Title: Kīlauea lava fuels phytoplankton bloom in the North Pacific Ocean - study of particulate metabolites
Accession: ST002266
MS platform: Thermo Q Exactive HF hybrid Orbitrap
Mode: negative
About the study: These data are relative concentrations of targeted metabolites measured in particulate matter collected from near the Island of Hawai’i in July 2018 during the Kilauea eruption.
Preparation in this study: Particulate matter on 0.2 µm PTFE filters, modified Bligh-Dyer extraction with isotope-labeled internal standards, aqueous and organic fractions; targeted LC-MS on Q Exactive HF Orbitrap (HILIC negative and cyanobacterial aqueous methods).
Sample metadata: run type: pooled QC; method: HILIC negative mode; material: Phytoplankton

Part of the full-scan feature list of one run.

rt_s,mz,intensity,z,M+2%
1039,165.019,1.4e5,-,-
1040,60.948,1.3e5,-,-
1040,112.985,5.9e4,-,-
1042,214.081,2.3e5,-,-
1042,312.397,7.4e4,-,-
1042,138.019,7.3e4,-,-
1043,348.882,7.7e4,-,-
1046,213.074,2.3e5,-,-
1047,61.017,1.7e5,-,-
1048,60.967,1.4e5,-,-
1050,61.009,8.8e4,-,-
1050,64.000,8.7e4,-,-
1050,87.008,7.4e4,-,-
1050,559.806,7.2e4,-,-
1051,311.898,9.9e4,-,-
1051,76.997,7.7e4,-,-
1052,174.941,1.3e5,-,-
1053,193.973,8.6e4,-,-
1053,129.091,8.6e4,-,-
1053,218.970,7.9e4,-,-
1054,214.080,2.1e5,-,-
1054,162.976,1.1e5,-,-
1054,60.978,1.1e5,-,-
1056,133.017,7.5e4,-,-
1056,190.918,6.8e4,-,-
1057,171.138,7.3e4,-,-
1058,112.936,2.4e5,-,-
1060,60.948,2.1e5,-,-
1062,68.013,1.1e5,-,-
1062,312.897,8.0e4,-,-
1064,98.024,8.6e4,-,-
1064,354.883,7.8e4,-,-
1065,250.923,9.1e4,-,-
1065,311.898,8.7e4,-,-
1067,60.957,2.1e5,-,-
1067,60.979,1.0e5,-,-
1069,61.036,1.4e5,-,-
1069,60.967,1.2e5,-,-
1070,227.708,1.2e5,-,-
1071,283.637,9.5e4,-,-
1072,132.056,2.4e5,-,-
1072,145.051,2.4e5,-,-
1072,91.029,1.9e5,-,-
1072,237.125,8.9e4,-,-
1074,61.009,1.3e5,-,-
1074,190.918,9.9e4,-,-
1074,348.882,7.1e4,-,-
1074,172.957,6.7e4,-,-
1075,227.703,1.3e5,-,-
1075,85.028,6.7e4,-,-
1076,214.081,2.7e5,-,-
1076,109.941,8.6e4,-,-
1076,171.138,7.7e4,-,-
1077,92.024,1.1e5,-,-
1077,355.882,7.4e4,-,-
1077,129.055,6.6e4,-,-
1078,172.976,7.2e4,-,-
1079,212.835,9.9e4,-,-
1080,173.104,1.1e5,-,-
1082,98.024,1.1e5,-,-
1082,61.027,1.8e5,-,-
1082,164.939,8.7e4,-,-
1082,96.976,7.9e4,-,-
1082,101.023,7.6e4,-,-
1083,218.970,8.9e4,-,-
1083,328.906,6.7e4,-,-
1083,237.125,6.4e4,-,-
1084,127.896,1.3e5,-,-
1084,214.833,1.0e5,-,-
1084,228.070,7.9e4,-,-
1085,61.036,1.9e5,-,-
1085,227.706,1.1e5,-,-
1085,270.066,1.1e5,-,-
1085,129.091,5.4e4,-,-
1087,143.915,9.9e4,-,-
1088,61.017,2.0e5,-,-
1088,60.967,1.5e5,-,-
1089,61.004,1.6e5,-,-
1090,117.018,7.7e4,-,-
1092,61.009,1.3e5,-,-
1092,138.019,7.1e4,-,-
1093,193.973,7.1e4,-,-
1093,311.897,8.9e4,-,-
1094,120.056,1.2e5,-,-
1094,60.974,1.2e5,-,-
1094,95.024,6.2e4,-,-
1095,227.703,1.3e5,-,-
1096,60.957,2.0e5,-,-
1096,129.055,8.2e4,-,-
1097,129.091,9.6e4,-,-
1099,213.074,2.3e5,-,-
1099,101.023,6.7e4,-,-
1100,96.976,7.6e4,-,-
1100,263.912,7.1e4,-,-
1101,61.027,1.9e5,-,-
1101,165.019,6.3e4,-,-
1101,148.112,5.8e4,-,-
1102,224.878,8.1e4,-,-
1103,310.898,8.5e4,-,-
1104,256.237,6.6e4,-,-
1105,214.080,1.8e5,-,-
1105,61.017,2.0e5,-,-
1105,82.029,9.4e4,-,-
1106,60.967,1.6e5,-,-
1106,164.939,8.4e4,-,-
1107,61.027,2.0e5,-,-
1107,61.010,1.3e5,-,-
1107,98.024,1.1e5,-,-
1108,264.943,1.1e5,-,-
1108,193.973,8.4e4,-,-
1109,171.138,8.8e4,-,-
1109,190.918,7.9e4,-,-
1109,354.882,6.6e4,-,-
1110,60.981,3.0e5,-,-
1111,184.937,8.4e4,-,-
1111,311.898,6.7e4,-,-
1112,61.036,1.8e5,-,-
1112,207.953,1.1e5,-,-
1112,101.023,9.0e4,-,-
1113,227.706,1.4e5,-,-
1114,61.027,1.7e5,-,-
1114,94.963,1.5e5,-,-
1114,118.041,8.4e4,-,-
1116,120.056,1.1e5,-,-
1117,132.056,2.9e5,-,-
1117,91.029,2.7e5,-,-
1117,92.024,2.0e5,-,-
1117,130.040,1.1e5,-,-
1118,96.976,9.1e4,-,-
1118,89.023,8.8e4,-,-
1118,85.028,6.6e4,-,-
1119,171.138,8.2e4,-,-
1119,136.939,6.8e4,-,-
1120,237.125,1.0e5,-,-
1120,264.943,9.4e4,-,-
1120,138.019,9.3e4,-,-
1120,250.923,8.4e4,-,-
1120,218.970,7.8e4,-,-
1121,61.003,1.5e5,-,-
1121,311.897,1.0e5,-,-
1123,162.976,9.1e4,-,-
1123,190.918,9.0e4,-,-
1125,227.703,1.4e5,-,-
1126,82.029,1.1e5,-,-
1126,61.009,9.6e4,-,-
1126,312.897,7.8e4,-,-
1127,214.080,2.5e5,-,-
1127,184.937,9.2e4,-,-
1127,213.074,2.5e5,-,-
1127,118.040,4.6e4,-,-
1128,61.036,2.1e5,-,-
1128,60.974,1.0e5,-,-
1128,228.070,9.3e4,-,-
1129,161.979,1.1e5,-,-
1130,346.872,2.8e5,-,-
1130,138.931,1.0e5,-,-
1131,78.958,9.9e4,-,-
1132,118.941,2.3e5,-,-
1132,158.925,1.8e5,-,-
1132,129.055,7.2e4,-,-
1133,224.878,6.9e4,-,-
1134,193.973,1.1e5,-,-
1135,61.027,1.6e5,-,-
1135,60.967,1.2e5,-,-
1135,256.237,6.4e4,-,-
1136,116.933,2.4e5,-,-
1136,227.706,1.4e5,-,-
1136,560.876,1.2e5,-,-
1136,313.897,5.8e4,-,-
1137,190.918,1.0e5,-,-
1137,212.018,5.5e4,-,-
1138,283.630,8.8e4,-,-
1138,105.935,2.6e5,-,-
1139,60.869,2.7e5,-,-
1141,157.012,8.8e4,-,-
1141,89.023,8.4e4,-,-
1141,98.024,7.9e4,-,-
1141,138.913,6.2e4,-,-
1142,311.898,1.1e5,-,-
1142,60.974,1.0e5,-,-
1142,172.976,8.0e4,-,-
1143,61.027,2.1e5,-,-
1143,218.970,1.1e5,-,-
1143,136.979,6.5e4,-,-
1144,184.938,8.2e4,-,-
1145,212.835,1.1e5,-,-
1145,227.708,9.8e4,-,-
1147,139.937,7.9e4,-,-
1148,227.704,1.5e5,-,-
1149,118.040,9.8e4,-,-
1150,230.955,7.3e4,-,-
1150,82.029,1.2e5,-,-
1150,228.927,6.6e4,-,-
1150,310.898,6.5e4,-,-
1150,312.398,5.5e4,-,-
1151,61.017,2.2e5,-,-
1151,60.967,1.3e5,-,-
1151,96.976,7.9e4,-,-
1152,214.080,2.5e5,-,-
1152,60.974,1.3e5,-,-
